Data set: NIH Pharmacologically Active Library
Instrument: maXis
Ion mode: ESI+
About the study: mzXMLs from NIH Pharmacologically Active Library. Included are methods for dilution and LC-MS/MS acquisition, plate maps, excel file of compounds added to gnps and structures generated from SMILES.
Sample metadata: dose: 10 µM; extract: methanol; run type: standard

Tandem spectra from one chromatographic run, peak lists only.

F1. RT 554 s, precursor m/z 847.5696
182.088,"52"
184.113,"50"
185.112,"85"
186.081,"37"
186.125,"50"
187.097,"42"
503.355,"37"
664.319,"37"
685.427,"100"
686.436,"37"

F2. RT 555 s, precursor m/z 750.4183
376.310,"17"
382.793,"21"
608.233,"20"
685.430,"100"
686.443,"25"
709.374,"47"
710.386,"61"
711.368,"83"
712.356,"43"
712.392,"30"

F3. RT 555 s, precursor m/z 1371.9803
495.251,"32"
551.330,"25"
552.325,"29"
607.386,"34"
608.394,"29"
609.406,"26"
663.453,"100"
665.456,"26"
704.432,"25"
708.510,"41"

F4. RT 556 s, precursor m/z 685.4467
384.148,"76"
440.209,"93"
494.486,"60"
496.271,"100"
517.183,"56"
551.319,"57"
552.328,"54"
553.344,"56"
683.411,"70"
683.450,"86"

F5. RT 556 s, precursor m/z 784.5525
72.032,"16"
121.948,"18"
122.096,"100"
122.934,"16"
123.100,"17"
124.088,"13"
551.320,"14"
686.428,"14"
747.412,"23"
781.542,"14"

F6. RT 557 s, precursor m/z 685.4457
383.148,"2"
384.147,"2"
439.230,"2"
496.265,"3"
609.389,"3"
677.427,"2"
682.428,"5"
682.937,"3"
683.433,"3"
685.436,"100"

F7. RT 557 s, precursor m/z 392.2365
102.928,"37"
147.118,"100"
148.114,"25"
251.012,"30"
269.024,"53"
287.039,"66"
293.054,"24"
305.046,"64"
343.102,"28"
361.122,"26"

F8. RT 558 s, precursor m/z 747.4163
147.119,"38"
221.946,"38"
552.922,"33"
619.510,"35"
665.179,"42"
685.428,"100"
686.440,"33"
709.374,"61"
710.387,"35"
747.413,"61"

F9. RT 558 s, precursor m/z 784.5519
122.096,"100"
123.093,"38"
191.147,"32"
214.917,"31"
696.155,"31"
735.168,"31"
747.402,"81"
748.409,"91"
753.669,"32"
765.412,"74"

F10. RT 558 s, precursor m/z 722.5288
170.944,"10"
181.141,"10"
234.875,"9"
272.897,"9"
384.739,"9"
444.131,"9"
495.258,"15"
573.877,"10"
685.434,"100"
686.432,"29"

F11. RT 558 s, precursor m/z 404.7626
69.075,"34"
147.114,"100"
148.122,"36"
271.058,"34"
289.067,"30"
308.092,"28"
312.084,"42"
329.081,"48"
347.089,"52"
365.090,"52"

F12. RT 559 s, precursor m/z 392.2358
102.925,"20"
118.922,"20"
132.092,"23"
147.117,"100"
218.925,"18"
251.012,"25"
269.023,"44"
287.037,"56"
293.059,"23"
305.045,"40"

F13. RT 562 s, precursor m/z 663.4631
214.917,"16"
327.075,"38"
383.140,"54"
439.198,"53"
440.199,"16"
495.267,"100"
496.266,"29"
497.266,"20"
551.327,"36"
552.332,"26"

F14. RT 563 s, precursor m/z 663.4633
189.990,"20"
327.080,"37"
383.140,"39"
384.145,"26"
439.202,"62"
440.211,"25"
495.267,"100"
496.260,"18"
551.323,"23"
552.329,"44"

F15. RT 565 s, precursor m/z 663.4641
288.248,"26"
383.140,"33"
439.203,"99"
440.211,"30"
466.811,"27"
495.265,"100"
496.269,"81"
497.279,"33"
551.326,"53"
552.320,"60"

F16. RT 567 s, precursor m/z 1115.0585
127.124,"14"
194.035,"100"
195.031,"15"
196.035,"39"
197.027,"15"
304.900,"14"
325.900,"16"
854.052,"17"
886.585,"15"
992.597,"13"

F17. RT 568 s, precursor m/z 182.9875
97.968,"100"
101.946,"32"
114.962,"41"
128.064,"46"
128.946,"27"
143.065,"47"
150.921,"44"
159.968,"45"
160.911,"35"
166.983,"53"

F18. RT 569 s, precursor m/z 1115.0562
148.976,"14"
174.988,"14"
176.026,"15"
188.003,"14"
194.035,"100"
196.033,"64"
197.036,"23"
204.033,"25"
216.927,"14"
530.750,"13"

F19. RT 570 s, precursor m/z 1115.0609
149.013,"10"
149.135,"11"
174.007,"14"
192.009,"10"
194.035,"100"
196.036,"46"
197.031,"13"
768.687,"10"
798.762,"11"
829.941,"12"

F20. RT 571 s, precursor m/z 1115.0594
122.886,"12"
144.979,"12"
176.023,"26"
182.085,"12"
194.035,"100"
194.970,"14"
195.041,"13"
196.034,"46"
196.059,"12"
844.737,"12"

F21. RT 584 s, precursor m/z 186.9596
96.995,"48"
98.959,"36"
99.972,"47"
100.932,"100"
130.956,"46"
144.983,"32"
156.077,"46"
160.916,"27"
164.983,"42"
171.079,"42"

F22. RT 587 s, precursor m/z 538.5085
95.010,"44"
302.929,"43"
313.129,"58"
314.896,"51"
385.930,"71"
395.482,"100"
424.452,"49"
435.433,"58"
451.481,"43"
454.940,"49"

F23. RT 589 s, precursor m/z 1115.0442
130.911,"14"
167.065,"23"
194.033,"100"
195.038,"36"
195.104,"19"
196.030,"46"
204.045,"22"
731.197,"18"
827.157,"19"
913.483,"16"

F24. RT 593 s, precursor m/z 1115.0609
72.083,"21"
100.999,"14"
194.036,"100"
196.034,"54"
197.041,"19"
199.094,"19"
613.994,"22"
735.050,"20"
775.633,"15"
922.009,"15"
